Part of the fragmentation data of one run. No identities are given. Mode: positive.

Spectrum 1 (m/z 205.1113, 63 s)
115.075: 33, 117.080: 25, 118.086: 100, 130.083: 17
132.099: 21, 142.084: 23, 143.090: 56, 144.097: 28
146.077: 49, 170.076: 16

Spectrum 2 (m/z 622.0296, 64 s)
351.969: 5, 393.975: 5, 415.982: 3, 455.988: 6
475.998: 4, 477.991: 6, 540.008: 17, 541.009: 3
558.018: 6, 622.031: 100

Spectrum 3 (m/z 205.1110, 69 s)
115.075: 28, 117.080: 31, 118.086: 100, 130.084: 18
132.099: 13, 142.082: 20, 143.091: 59, 144.097: 25
146.078: 41, 170.077: 12

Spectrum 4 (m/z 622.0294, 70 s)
289.952: 3, 331.960: 4, 393.973: 7, 413.980: 3
455.986: 5, 475.994: 5, 477.992: 7, 540.011: 16
558.021: 5, 622.030: 100

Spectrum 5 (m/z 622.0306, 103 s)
331.963: 3, 393.975: 5, 413.979: 4, 415.979: 3
455.990: 4, 475.991: 4, 477.993: 6, 540.006: 16
558.015: 6, 622.029: 100

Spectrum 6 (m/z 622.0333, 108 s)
393.980: 7, 413.982: 4, 415.978: 3, 455.991: 3
475.998: 5, 477.991: 7, 540.010: 20, 541.010: 3
558.021: 5, 622.033: 100

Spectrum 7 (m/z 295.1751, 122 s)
91.077: 25, 118.086: 4, 119.069: 33, 120.101: 9
136.095: 100, 137.098: 9

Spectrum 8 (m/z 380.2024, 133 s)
130.069: 15, 183.142: 15, 200.164: 13, 213.101: 14
227.125: 12, 255.122: 20, 272.147: 100, 273.149: 14
315.187: 58, 375.187: 40

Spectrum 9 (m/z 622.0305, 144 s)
393.977: 4, 413.980: 3, 415.977: 3, 455.996: 5
475.996: 3, 477.990: 8, 540.006: 20, 541.009: 3
558.016: 4, 622.030: 100

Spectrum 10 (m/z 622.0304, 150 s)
289.955: 3, 393.978: 5, 413.979: 3, 415.978: 3
455.994: 4, 475.995: 4, 477.989: 7, 540.008: 17
558.021: 5, 622.031: 100

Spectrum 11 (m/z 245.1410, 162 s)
98.080: 8, 103.076: 16, 120.102: 65, 121.104: 9
137.089: 8, 153.083: 20, 154.091: 100, 172.127: 19
217.147: 13, 245.139: 8

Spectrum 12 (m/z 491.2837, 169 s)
136.094: 34, 183.163: 10, 211.158: 14, 229.167: 100
230.171: 16, 233.141: 23, 235.155: 13, 245.141: 22
261.135: 9, 263.150: 25

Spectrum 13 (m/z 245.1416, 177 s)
98.082: 13, 103.076: 11, 120.102: 75, 137.088: 7
153.083: 17, 154.090: 100, 155.093: 9, 172.129: 14
217.148: 8, 245.143: 8

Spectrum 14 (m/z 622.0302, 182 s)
289.952: 3, 331.962: 4, 393.974: 3, 413.980: 3
455.994: 4, 475.998: 5, 477.989: 5, 540.007: 17
558.019: 5, 622.031: 100

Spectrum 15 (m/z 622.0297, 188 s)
289.955: 2, 393.980: 5, 413.978: 3, 415.976: 2
455.994: 4, 475.995: 4, 477.990: 7, 540.008: 16
558.020: 5, 622.030: 100

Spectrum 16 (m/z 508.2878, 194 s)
136.094: 61, 155.099: 44, 183.164: 33, 217.148: 34
229.166: 100, 233.141: 24, 244.178: 66, 252.146: 21
337.230: 70, 365.226: 33

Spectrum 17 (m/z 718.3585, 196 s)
120.101: 5, 147.095: 7, 203.134: 13, 217.147: 5
231.128: 14, 244.141: 61, 245.141: 13, 341.189: 100
342.193: 16, 488.249: 6

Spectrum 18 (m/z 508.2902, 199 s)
136.094: 39, 155.099: 53, 183.164: 35, 217.147: 52
233.141: 28, 244.178: 100, 252.146: 36, 261.135: 21
337.230: 95, 365.226: 56

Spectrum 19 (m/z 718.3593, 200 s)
147.096: 5, 203.133: 7, 217.146: 4, 231.128: 12
244.140: 49, 245.140: 12, 341.190: 100, 342.193: 20
404.168: 5, 488.253: 6

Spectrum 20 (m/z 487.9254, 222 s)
116.091: 50, 120.102: 40, 129.122: 62, 136.096: 25
217.145: 55, 226.168: 100, 227.115: 72, 240.147: 36
245.139: 46, 389.200: 31

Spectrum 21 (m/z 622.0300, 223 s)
189.101: 5, 233.172: 5, 318.179: 5, 393.974: 5
455.990: 5, 475.996: 5, 477.991: 6, 540.008: 19
558.017: 6, 622.030: 100

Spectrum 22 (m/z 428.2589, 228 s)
169.150: 40, 171.132: 27, 197.143: 40, 199.123: 48
263.150: 51, 280.178: 23, 296.208: 40, 298.187: 100
369.260: 18, 397.249: 53

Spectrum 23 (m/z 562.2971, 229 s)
120.102: 27, 217.148: 17, 226.166: 44, 245.141: 15
263.150: 100, 264.156: 24, 326.182: 23, 373.230: 23
389.232: 14, 536.291: 18

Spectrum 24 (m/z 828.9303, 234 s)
209.107: 8, 226.132: 25, 244.141: 39, 323.179: 11
341.189: 100, 342.192: 19, 395.232: 9, 434.206: 20
526.270: 11, 673.338: 10

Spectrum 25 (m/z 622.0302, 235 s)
171.094: 5, 393.975: 5, 413.983: 3, 415.979: 3
455.988: 4, 475.998: 6, 477.991: 6, 540.008: 20
558.019: 6, 622.030: 100

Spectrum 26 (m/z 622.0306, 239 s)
331.961: 3, 393.976: 4, 413.980: 4, 415.976: 2
455.991: 3, 475.997: 4, 477.991: 6, 540.010: 16
558.019: 4, 622.030: 100

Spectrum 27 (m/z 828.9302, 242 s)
226.132: 25, 244.141: 45, 323.180: 13, 341.189: 100
342.193: 21, 395.233: 10, 406.214: 10, 434.209: 22
526.272: 12, 673.337: 12

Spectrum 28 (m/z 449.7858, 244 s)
112.108: 14, 142.114: 11, 169.125: 18, 197.117: 23
214.144: 29, 311.192: 14, 413.235: 31, 430.260: 100
431.263: 28, 441.229: 12

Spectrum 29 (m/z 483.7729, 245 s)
169.149: 59, 197.143: 62, 263.150: 100, 292.137: 20
296.206: 79, 310.149: 29, 360.198: 43, 381.219: 26
395.269: 31, 409.214: 24

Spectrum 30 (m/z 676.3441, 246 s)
120.101: 13, 189.100: 10, 217.144: 18, 226.165: 13
245.139: 10, 263.148: 100, 264.156: 9, 326.182: 9
376.177: 14, 389.225: 10

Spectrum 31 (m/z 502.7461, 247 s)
120.102: 57, 287.148: 30, 323.175: 33, 358.678: 51
380.690: 32, 396.708: 29, 407.200: 100, 407.704: 38
429.213: 89, 429.713: 45

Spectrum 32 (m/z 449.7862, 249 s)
155.099: 10, 169.124: 13, 183.164: 12, 197.117: 16
214.144: 22, 311.192: 13, 413.235: 30, 430.259: 100
431.263: 19, 441.230: 13

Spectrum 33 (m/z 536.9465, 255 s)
129.122: 40, 169.148: 25, 217.145: 41, 226.166: 62
240.145: 26, 245.141: 19, 263.149: 100, 264.152: 23
326.178: 20, 389.198: 24

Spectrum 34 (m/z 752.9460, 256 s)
183.162: 3, 211.158: 4, 263.150: 59, 264.153: 7
308.206: 5, 360.198: 100, 361.201: 20, 409.251: 4
537.302: 3, 638.352: 4

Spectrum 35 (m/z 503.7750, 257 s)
183.163: 32, 188.086: 15, 197.143: 20, 211.158: 24
263.150: 31, 266.126: 49, 302.159: 100, 351.210: 93
352.214: 17, 379.204: 20

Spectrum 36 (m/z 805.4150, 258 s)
129.123: 9, 197.143: 7, 226.168: 9, 240.148: 9
245.137: 5, 263.151: 100, 264.153: 15, 326.182: 5
360.200: 18, 389.195: 13

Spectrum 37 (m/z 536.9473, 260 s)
129.122: 29, 136.095: 20, 169.148: 25, 217.145: 28
226.166: 62, 240.147: 21, 245.140: 21, 263.149: 100
264.154: 19, 389.199: 25

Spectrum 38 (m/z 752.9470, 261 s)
195.128: 3, 211.158: 4, 263.149: 57, 264.152: 8
308.207: 4, 360.198: 100, 361.201: 21, 409.245: 3
638.354: 4, 751.435: 3

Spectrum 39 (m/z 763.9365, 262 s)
183.163: 7, 211.158: 13, 263.149: 53, 264.150: 7
308.201: 6, 360.198: 100, 361.202: 21, 707.399: 16
707.898: 12, 708.393: 6

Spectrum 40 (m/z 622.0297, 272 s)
331.965: 3, 351.965: 2, 393.976: 5, 413.979: 3
455.994: 4, 475.995: 4, 477.989: 6, 540.010: 15
558.019: 5, 622.030: 100

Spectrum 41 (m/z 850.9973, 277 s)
169.149: 78, 183.164: 29, 211.158: 34, 231.184: 48
338.142: 60, 409.213: 61, 437.207: 100, 438.210: 23
441.312: 27, 550.288: 19

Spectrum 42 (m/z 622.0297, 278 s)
331.961: 4, 393.975: 6, 413.981: 4, 415.978: 3
457.987: 3, 475.995: 4, 477.991: 5, 540.008: 21
558.025: 4, 622.032: 100

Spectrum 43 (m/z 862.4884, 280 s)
169.150: 46, 183.166: 16, 211.159: 16, 231.185: 26
338.144: 35, 409.215: 28, 437.209: 38, 441.311: 15
649.820: 13, 862.496: 100

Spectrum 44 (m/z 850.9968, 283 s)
169.149: 55, 183.164: 17, 211.159: 28, 231.184: 45
338.143: 58, 409.213: 58, 437.206: 100, 438.210: 23
441.313: 25, 550.288: 21

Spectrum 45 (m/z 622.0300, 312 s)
289.953: 3, 331.961: 4, 393.975: 4, 413.982: 4
415.977: 3, 475.995: 4, 477.991: 6, 540.007: 17
558.022: 4, 622.030: 100

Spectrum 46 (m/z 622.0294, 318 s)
331.961: 4, 351.969: 3, 393.976: 5, 413.976: 3
415.978: 3, 475.995: 5, 477.989: 8, 540.006: 17
558.018: 6, 622.029: 100

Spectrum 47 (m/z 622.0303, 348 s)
269.946: 3, 331.960: 3, 393.973: 6, 413.980: 3
455.988: 3, 475.991: 7, 477.987: 6, 540.005: 17
558.018: 4, 622.030: 100

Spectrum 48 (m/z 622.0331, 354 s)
393.975: 6, 413.980: 3, 415.977: 5, 455.991: 4
475.998: 4, 477.991: 7, 540.007: 16, 541.010: 3
558.016: 6, 622.031: 100

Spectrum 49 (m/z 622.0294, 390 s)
331.965: 3, 351.968: 4, 393.976: 4, 413.983: 3
455.988: 4, 475.994: 6, 477.992: 8, 540.008: 19
558.017: 6, 622.030: 100

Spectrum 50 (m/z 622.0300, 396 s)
331.960: 4, 351.968: 4, 393.973: 5, 413.980: 3
455.992: 4, 475.996: 4, 477.988: 7, 540.009: 19
558.017: 5, 622.031: 100

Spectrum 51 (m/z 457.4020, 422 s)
116.092: 20, 158.097: 22, 380.325: 32, 381.321: 6
398.330: 52, 399.333: 19, 457.404: 100

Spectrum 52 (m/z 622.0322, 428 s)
289.951: 4, 331.962: 4, 351.972: 3, 393.975: 5
455.991: 4, 475.996: 4, 477.988: 7, 540.006: 19
558.016: 5, 622.029: 100

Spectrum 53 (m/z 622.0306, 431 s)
331.961: 4, 393.976: 5, 413.978: 3, 415.976: 3
455.989: 4, 475.995: 4, 477.992: 8, 540.006: 16
558.018: 4, 622.029: 100

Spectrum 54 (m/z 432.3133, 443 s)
172.129: 11, 200.121: 15, 218.132: 48, 219.135: 6
246.123: 11, 264.133: 5, 386.311: 100, 387.312: 32
388.323: 4, 432.316: 12

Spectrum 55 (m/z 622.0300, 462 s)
331.962: 4, 351.966: 4, 393.977: 6, 413.982: 3
455.991: 4, 475.997: 3, 477.989: 5, 540.007: 18
558.018: 7, 622.030: 100

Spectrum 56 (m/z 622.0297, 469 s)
289.955: 5, 393.974: 4, 413.980: 3, 455.990: 4
475.995: 4, 477.991: 9, 540.009: 15, 541.007: 3
558.015: 6, 622.031: 100

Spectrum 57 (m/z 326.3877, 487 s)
184.224: 3, 186.236: 22, 326.386: 100

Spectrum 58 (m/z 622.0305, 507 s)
289.954: 3, 331.961: 4, 351.973: 4, 393.976: 4
413.982: 3, 475.995: 5, 477.992: 6, 540.007: 15
558.019: 6, 622.031: 100

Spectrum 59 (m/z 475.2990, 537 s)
251.058: 100, 252.063: 12, 269.070: 2, 307.117: 84
308.122: 14, 309.124: 2, 363.176: 65, 364.180: 15
365.181: 2, 419.241: 2

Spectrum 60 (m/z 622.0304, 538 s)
331.961: 3, 351.972: 3, 393.978: 5, 455.982: 3
475.994: 5, 477.991: 8, 540.005: 16, 541.008: 3
558.017: 5, 622.029: 100

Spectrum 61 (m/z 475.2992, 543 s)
175.031: 2, 251.057: 100, 252.061: 12, 253.060: 2
307.118: 91, 308.122: 15, 309.125: 2, 363.177: 68
364.182: 13, 365.186: 3

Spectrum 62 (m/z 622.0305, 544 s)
331.961: 4, 393.975: 5, 413.981: 3, 415.973: 5
455.991: 4, 475.996: 5, 477.990: 5, 540.007: 15
558.016: 5, 622.030: 100

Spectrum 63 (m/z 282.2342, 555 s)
106.087: 6, 134.115: 96, 135.119: 8, 169.103: 3
170.113: 2, 210.142: 16, 211.149: 13, 212.151: 3
224.155: 2, 282.231: 100

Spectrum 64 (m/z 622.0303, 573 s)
290.941: 3, 331.962: 3, 351.964: 3, 393.980: 5
455.989: 4, 476.001: 5, 477.988: 7, 540.005: 20
558.018: 7, 622.029: 100

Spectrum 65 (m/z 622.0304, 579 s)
393.974: 7, 413.980: 3, 415.977: 3, 455.993: 3
475.999: 3, 477.995: 6, 478.986: 3, 540.009: 11
558.021: 4, 622.028: 100

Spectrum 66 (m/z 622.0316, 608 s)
331.962: 3, 393.977: 5, 455.988: 5, 475.997: 4
477.985: 6, 540.006: 20, 558.016: 7, 619.098: 5
620.093: 6, 622.029: 100

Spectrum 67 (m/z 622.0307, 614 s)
289.954: 4, 331.964: 3, 393.973: 6, 455.986: 5
475.993: 5, 477.987: 6, 540.006: 22, 541.005: 3
558.018: 6, 622.027: 100

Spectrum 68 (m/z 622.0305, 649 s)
331.963: 4, 351.968: 2, 393.975: 4, 413.980: 3
475.995: 4, 477.991: 9, 540.005: 16, 541.008: 3
558.017: 6, 622.029: 100

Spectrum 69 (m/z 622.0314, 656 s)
331.965: 4, 393.974: 6, 413.978: 4, 415.976: 3
475.995: 5, 477.991: 7, 540.006: 16, 541.010: 3
558.017: 7, 622.030: 100

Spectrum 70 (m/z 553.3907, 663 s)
550.636: 5, 551.375: 28, 553.392: 100

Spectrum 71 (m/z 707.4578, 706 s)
123.111: 21, 124.107: 73, 362.191: 14, 418.253: 35
474.315: 100, 475.317: 24, 530.377: 83, 531.380: 26
586.439: 24, 587.442: 11

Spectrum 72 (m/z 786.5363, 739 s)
123.112: 25, 124.107: 100, 125.104: 9, 439.206: 10
495.268: 33, 496.270: 12, 551.330: 31, 552.330: 15
607.390: 22, 608.396: 11

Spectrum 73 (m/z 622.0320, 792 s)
269.947: 5, 287.958: 4, 331.965: 4, 393.975: 6
455.993: 7, 475.994: 5, 477.993: 6, 540.010: 18
558.016: 5, 622.030: 100

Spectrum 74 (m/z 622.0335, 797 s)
289.952: 3, 331.960: 3, 351.964: 3, 393.974: 5
455.990: 4, 475.993: 5, 477.989: 7, 540.008: 17
558.018: 5, 622.030: 100

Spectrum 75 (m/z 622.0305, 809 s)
331.962: 4, 351.968: 2, 393.975: 5, 415.976: 2
455.993: 3, 475.998: 3, 477.991: 6, 540.005: 17
558.019: 5, 622.030: 100

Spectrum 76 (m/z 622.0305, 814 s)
289.955: 3, 331.959: 3, 393.974: 5, 413.978: 3
455.990: 3, 475.997: 4, 477.990: 8, 540.007: 16
558.017: 5, 622.029: 100

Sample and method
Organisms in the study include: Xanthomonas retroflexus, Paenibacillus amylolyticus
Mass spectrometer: microTOF LC
Study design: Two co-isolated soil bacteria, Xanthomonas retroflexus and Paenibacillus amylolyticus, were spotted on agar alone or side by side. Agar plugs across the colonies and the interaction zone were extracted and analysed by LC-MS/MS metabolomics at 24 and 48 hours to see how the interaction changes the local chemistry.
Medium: 50% tryptic soy agar
Time: 24 h
Extract: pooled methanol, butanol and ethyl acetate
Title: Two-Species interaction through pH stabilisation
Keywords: Metabolomics, Bacteria
Accession: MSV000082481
